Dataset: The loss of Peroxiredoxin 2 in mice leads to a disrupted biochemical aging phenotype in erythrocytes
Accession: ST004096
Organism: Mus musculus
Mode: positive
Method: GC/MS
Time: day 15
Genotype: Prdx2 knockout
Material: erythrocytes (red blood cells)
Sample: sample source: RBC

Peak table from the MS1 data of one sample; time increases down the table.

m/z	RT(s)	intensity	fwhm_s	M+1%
190.5	833	9.4e4	2	-
343.1	834	1.4e5	3	-
265.0	834	1.2e5	2	-
145.9	834	7.6e4	2	-
149.1	835	1.1e5	2	-
55.1	835	1.0e5	3	-
356.0	835	7.6e4	1	-
325.0	835	1.5e5	4	-
206.1	835	1.8e5	3	-
401.2	836	7.4e4	1	-
97.0	836	7.2e4	3	-
102.9	837	7.6e4	1	-
206.1	837	2.3e5	2	-
249.1	837	8.4e4	3	-
134.1	837	8.1e4	3	-
280.1	838	7.8e4	4	-
253.2	838	1.1e5	2	-
328.1	839	7.4e4	2	-
210.1	839	8.3e4	1	-
279.8	839	8.2e4	2	-
430.2	840	9.4e4	3	-
119.0	840	7.1e4	2	-
136.2	840	8.6e4	1	-
77.1	840	7.7e4	4	-
197.3	841	8.5e4	1	-
71.1	841	7.8e4	4	-
205.0	841	1.5e5	14	-
190.6	841	9.1e4	2	-
313.2	841	7.4e4	3	-
265.1	842	9.9e4	4	-
129.1	842	8.5e4	2	-
326.6	842	8.5e4	3	-
195.1	842	7.6e4	7	-
414.8	842	7.6e4	3	-
248.8	842	8.7e4	2	-
115.1	843	7.6e4	6	-
253.0	843	7.3e4	3	-
145.2	843	7.1e4	1	-
72.2	843	1.8e5	5	-
148.1	843	1.5e5	1	-
93.1	843	8.5e4	3	-
57.2	843	8.4e4	1	-
299.1	844	1.9e5	18	-
268.2	844	8.8e4	2	-
250.8	844	8.6e4	2	-
415.2	844	7.4e4	5	-
189.2	844	7.2e4	2	-
145.9	844	7.2e4	2	-
429.0	844	1.5e5	3	-
219.1	844	7.3e4	4	-
96.8	844	7.2e4	1	-
340.3	845	9.8e4	2	-
57.1	845	8.2e4	4	-
146.3	845	1.1e5	2	-
55.1	845	1.1e5	7	-
190.4	845	8.7e4	2	-
95.2	845	7.7e4	5	-
132.1	846	7.1e4	3	-
343.1	846	1.6e5	1	22
354.8	846	1.4e5	3	-
326.6	846	7.9e4	2	-
355.7	846	7.1e4	2	-
145.0	847	7.5e4	2	-
103.1	847	7.6e4	2	-
197.2	848	1.1e5	4	16
326.7	848	1.0e5	2	-
239.1	848	7.9e4	3	19
283.2	849	1.7e5	4	-
146.3	849	1.1e5	4	-
414.8	849	8.4e4	3	-
279.4	849	7.8e4	1	-
355.1	849	1.7e5	2	-
265.0	849	1.3e5	3	-
190.6	849	1.0e5	1	-
280.5	849	2.2e5	2	-
135.1	850	1.5e5	3	-
204.6	850	9.1e4	1	-
222.2	850	9.0e4	2	-
195.0	850	7.2e4	3	-
119.0	850	1.1e5	5	-
177.1	850	1.0e5	3	-
356.1	850	7.1e4	6	-
249.0	850	1.5e5	2	-
205.3	851	1.9e5	2	-
299.0	851	1.2e5	3	-
134.1	851	8.4e4	1	-
266.7	851	1.0e5	3	-
96.9	851	7.7e4	4	-
131.2	851	1.1e5	3	-
339.2	851	8.4e4	3	-
253.2	851	1.0e5	2	-
430.2	852	7.2e4	2	-
219.3	852	7.0e4	2	-
117.6	852	7.2e4	2	-
72.4	852	2.4e5	2	-
145.8	852	7.7e4	6	-
204.2	852	7.6e4	3	-
283.1	853	2.0e5	4	25
299.2	853	1.2e5	3	-
251.1	853	8.6e4	4	-
375.0	853	7.1e4	1	-
326.0	853	1.1e5	3	-
195.2	854	8.3e4	5	-
77.1	854	7.9e4	6	-
264.8	854	9.7e4	2	-
131.1	854	9.5e4	5	-
121.1	854	7.4e4	2	-
236.9	854	7.1e4	1	-
72.3	855	3.1e5	1	-
134.2	855	7.9e4	5	-
295.2	855	7.9e4	3	-
428.8	855	1.3e5	1	-
249.2	855	7.2e4	2	-
103.0	855	7.1e4	2	-
194.0	855	1.2e5	3	-
252.8	856	8.0e4	3	-
223.2	856	8.4e4	2	-
67.3	856	7.1e4	1	-
132.5	856	1.6e5	1	-
95.3	856	7.6e4	3	-
134.7	856	1.3e5	4	-
415.2	856	9.9e4	1	-
194.2	857	8.2e4	3	-
205.2	857	1.8e5	5	-
299.0	857	1.5e5	4	-
145.3	857	7.2e4	3	-
324.8	857	2.5e5	2	-
429.6	857	1.2e5	2	-
428.8	857	1.0e5	2	-
165.1	857	7.4e4	1	-
204.3	857	7.3e4	3	-
340.3	857	1.1e5	1	-
249.0	857	8.5e4	4	-
197.1	858	1.2e5	3	-
354.6	858	7.0e4	2	-
266.7	858	2.2e5	1	-
300.1	858	8.1e4	2	-
116.8	859	1.2e5	2	-
149.1	859	1.1e5	4	-
163.1	859	1.0e5	5	-
91.2	859	7.8e4	2	-
220.4	859	7.7e4	3	-
79.1	859	7.8e4	2	-
72.2	860	2.4e5	3	-
239.1	860	8.3e4	2	-
328.0	860	9.2e4	2	-
205.3	861	1.9e5	15	-
339.9	861	7.8e4	2	-
294.5	861	9.2e4	1	-
192.2	861	1.0e5	1	-
400.6	861	8.7e4	2	-
203.3	861	8.1e4	4	-
253.1	862	1.0e5	4	-
340.6	862	2.1e5	1	-
145.8	862	9.3e4	1	-
344.3	862	7.9e4	1	-
339.5	862	7.1e4	1	-
81.2	862	7.4e4	3	-
94.8	862	7.2e4	2	-
249.0	863	1.0e5	3	-
120.9	863	9.0e4	4	-
115.0	863	9.0e4	2	-
71.5	863	7.6e4	1	-
415.1	863	1.1e5	3	-
298.8	863	1.1e5	2	-
204.0	863	1.0e5	2	-
355.2	863	1.8e5	4	30
357.2	863	8.2e4	2	-
190.1	863	8.0e4	3	-
278.8	863	7.5e4	2	-
430.1	864	1.3e5	6	-
210.1	864	8.5e4	11	-
279.7	864	7.8e4	2	-
489.1	864	7.4e4	2	46
131.0	864	7.7e4	3	-
78.2	864	7.6e4	2	-
89.1	864	7.3e4	1	-
190.7	864	2.3e5	2	-
177.1	864	1.8e5	4	-
313.4	864	7.1e4	2	-
284.2	864	7.1e4	7	-
280.5	864	2.0e5	2	-
299.1	864	1.5e5	2	29
315.3	864	1.1e5	1	-
145.4	864	9.4e4	1	-
168.9	864	7.9e4	1	-
129.0	864	7.7e4	6	-
401.1	865	1.2e5	2	-
429.6	865	7.5e4	2	-
71.3	865	8.0e4	4	-
133.1	866	3.0e5	8	-
204.9	866	1.3e5	6	-
268.1	866	1.3e5	2	-
249.0	866	1.1e5	10	-
328.2	866	9.4e4	1	-
251.1	866	1.1e5	3	-
179.2	866	1.0e5	3	-
327.7	866	9.2e4	1	-
145.2	866	9.0e4	2	-
326.2	867	9.8e4	4	-
